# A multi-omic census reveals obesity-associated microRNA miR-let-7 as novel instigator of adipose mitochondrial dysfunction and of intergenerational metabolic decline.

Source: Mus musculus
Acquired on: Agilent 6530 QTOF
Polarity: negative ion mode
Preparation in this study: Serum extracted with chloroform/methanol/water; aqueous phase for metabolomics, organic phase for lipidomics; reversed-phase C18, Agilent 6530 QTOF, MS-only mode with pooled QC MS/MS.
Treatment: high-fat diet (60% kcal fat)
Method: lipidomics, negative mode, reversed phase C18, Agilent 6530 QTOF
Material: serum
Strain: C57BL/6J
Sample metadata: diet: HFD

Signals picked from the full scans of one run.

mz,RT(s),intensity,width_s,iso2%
828.658,401,2.4e4,7,-
910.660,401,5.4e3,8,-
800.661,401,4.5e4,7,16
768.634,401,3.0e4,6,15
860.674,401,7.1e3,7,-
882.639,401,6.4e3,7,-
942.683,401,4.7e3,8,28
858.664,402,4.5e3,15,-
871.690,402,7.4e4,8,18
953.693,402,1.4e4,8,22
914.656,402,3.9e3,8,-
848.649,403,8.7e3,11,-
1035.695,403,5.7e3,7,-
650.571,404,5.2e3,7,-
798.646,404,8.0e3,7,-
626.569,404,5.1e3,8,-
794.649,405,8.7e3,8,22
854.671,405,7.3e3,7,24
826.676,406,2.7e4,7,-
670.597,408,1.1e4,7,14
728.559,408,7.6e3,8,-
724.569,408,4.3e3,7,-
610.575,409,5.8e3,7,-
830.668,409,1.1e4,9,-
824.660,410,4.3e3,7,-
730.574,411,1.7e4,7,15
812.578,411,4.1e3,7,-
395.388,412,7.7e3,13,-
638.572,412,3.9e3,7,-
874.670,413,6.5e3,17,-
579.392,417,5.8e3,15,24
941.688,418,4.0e3,9,-
896.644,419,5.0e4,7,18
859.688,419,1.6e4,9,17
902.693,419,9.7e3,7,-
864.652,419,8.7e3,8,-
842.672,420,1.5e5,7,19
873.686,420,1.2e4,9,-
828.656,420,8.0e3,8,-
782.651,420,1.9e5,7,14
818.627,420,5.0e4,8,45
924.674,420,4.2e4,8,18
942.643,420,9.0e3,8,34
845.654,421,2.7e4,11,-
903.695,421,5.6e3,7,-
814.676,421,9.0e3,8,20
846.649,423,1.6e4,11,-
922.659,424,1.7e4,7,-
928.700,424,4.2e3,8,31
808.666,425,6.5e4,7,15
868.687,425,4.8e4,7,20
950.690,425,1.5e4,7,19
899.696,425,4.7e3,8,-
854.671,425,3.8e3,7,-
802.574,426,1.5e4,6,-
968.650,426,3.8e3,7,-
860.579,427,3.8e3,8,-
778.574,427,1.9e4,7,-
756.589,429,1.1e4,7,17
886.595,430,4.7e3,9,-
804.590,430,2.1e4,7,-
780.590,431,3.7e4,7,-
862.594,431,8.0e3,8,24
628.542,432,1.0e4,8,46
652.587,432,3.6e4,8,21
592.566,432,4.5e3,8,-
1175.775,433,1.2e4,8,36
655.572,433,5.7e3,20,-
706.560,434,4.9e3,8,-
806.603,437,5.7e3,14,-
873.705,439,2.5e4,8,18
856.687,439,2.1e4,8,-
938.689,440,6.6e3,7,24
955.709,440,5.7e3,9,36
886.696,440,4.0e3,8,-
832.642,440,8.4e3,8,47
910.663,440,7.5e3,8,23
796.665,441,2.9e4,7,-
828.692,442,1.6e4,7,19
826.676,445,4.5e3,7,-
732.577,446,5.8e3,13,17
618.581,446,4.2e3,14,-
678.602,446,3.5e4,13,16
654.571,446,1.1e4,10,-
681.583,446,6.4e3,10,-
656.561,446,4.7e3,8,18
674.584,449,1.6e4,7,41
698.629,450,4.3e4,7,-
638.608,450,2.6e4,7,12
752.601,450,1.9e4,7,-
682.581,450,3.8e3,10,-
704.617,451,1.9e4,7,16
701.605,451,9.5e3,11,-
758.609,451,9.1e3,8,16
680.589,451,6.3e3,6,-
644.586,452,4.0e3,4,-
728.632,452,5.0e3,12,-
702.602,453,6.7e3,11,-
666.605,454,2.7e4,7,22
669.589,454,4.5e3,10,-
664.623,454,2.0e4,7,-
642.558,454,7.9e3,7,-
724.644,455,3.4e4,7,14
778.616,455,1.4e4,7,18
700.605,455,1.3e4,7,-
727.623,455,6.7e3,7,-
692.618,458,1.1e4,9,-
808.624,459,4.7e3,8,-
668.589,459,4.5e3,4,-
870.703,459,3.1e4,7,20
953.709,459,6.1e3,7,-
810.681,460,4.3e4,7,17
924.675,460,1.2e4,7,20
873.685,460,8.4e3,8,24
900.713,460,4.9e3,8,26
970.666,460,4.1e3,7,37
846.658,460,1.5e4,7,51
952.706,461,9.8e3,7,-
984.741,462,5.2e3,7,-
766.617,468,7.3e3,7,-
652.623,469,1.6e4,7,13
688.600,469,8.2e3,7,44
715.622,469,4.3e3,7,21
712.644,470,2.7e4,7,15
529.462,471,2.9e5,8,8
680.619,472,3.8e5,6,13
620.597,472,4.5e4,7,13
734.590,472,1.9e4,8,-
666.603,472,1.2e4,7,-
656.574,473,7.9e4,7,40
710.625,473,1.3e4,12,-
683.599,473,3.6e4,11,-
684.594,476,2.2e4,10,8
706.634,477,1.3e5,7,14
682.601,477,4.1e4,5,-
709.615,477,1.7e4,7,-
736.642,477,6.8e3,7,-
646.612,478,1.8e4,7,14
760.607,478,1.2e4,7,15
527.446,483,4.2e4,8,-
682.629,486,2.2e4,6,-
685.606,487,4.2e3,8,-
780.632,488,1.3e4,7,-
697.630,488,4.0e3,3,-
729.638,489,7.2e3,8,17
726.660,489,3.4e4,7,16
666.639,489,2.3e4,7,-
702.615,489,1.3e4,8,45
709.647,490,6.1e3,7,-
752.675,492,4.7e3,9,-
724.646,492,3.9e3,9,-
670.590,492,1.7e4,8,43
698.616,492,4.5e3,8,-
748.606,493,6.7e3,8,14
1012.773,493,6.5e3,7,-
694.634,493,5.9e4,7,16
634.613,493,8.1e3,7,14
697.617,494,8.8e3,7,-
988.774,495,5.3e3,7,-
697.651,506,4.5e3,7,-
740.675,507,4.9e3,12,-
708.650,511,1.1e5,7,15
684.605,511,3.5e4,7,41
711.632,511,1.7e4,8,12
648.628,511,1.5e4,7,13
762.622,512,1.3e4,8,-
738.662,512,6.4e3,8,-
724.679,522,4.0e3,10,-
711.666,523,5.5e3,8,-
722.665,524,4.5e3,12,-
754.692,524,4.3e3,10,24
738.696,538,5.8e3,9,19
505.498,542,4.0e3,7,-
141.113,634,3.4e4,11,-
141.113,649,3.4e4,6,-
141.113,662,3.6e4,11,-
141.113,671,3.9e4,55,-
283.264,672,7.2e3,40,-
305.216,672,6.4e3,23,-
277.184,672,4.3e3,42,-
265.148,674,5.4e3,48,-
141.113,728,3.6e4,10,-
305.217,747,4.6e3,5,-
288.011,764,3.9e3,12,-
141.113,767,3.6e4,3,-
288.027,778,3.9e3,3,-
287.994,778,4.3e3,3,-
288.013,790,4.4e3,14,-
141.113,816,3.7e4,2,-
447.032,835,3.9e3,6,-
288.013,840,6.0e3,46,-
288.015,848,5.4e3,2,-
288.011,852,6.0e3,2,-
403.004,855,4.3e3,257,-
447.024,867,4.2e3,3,-
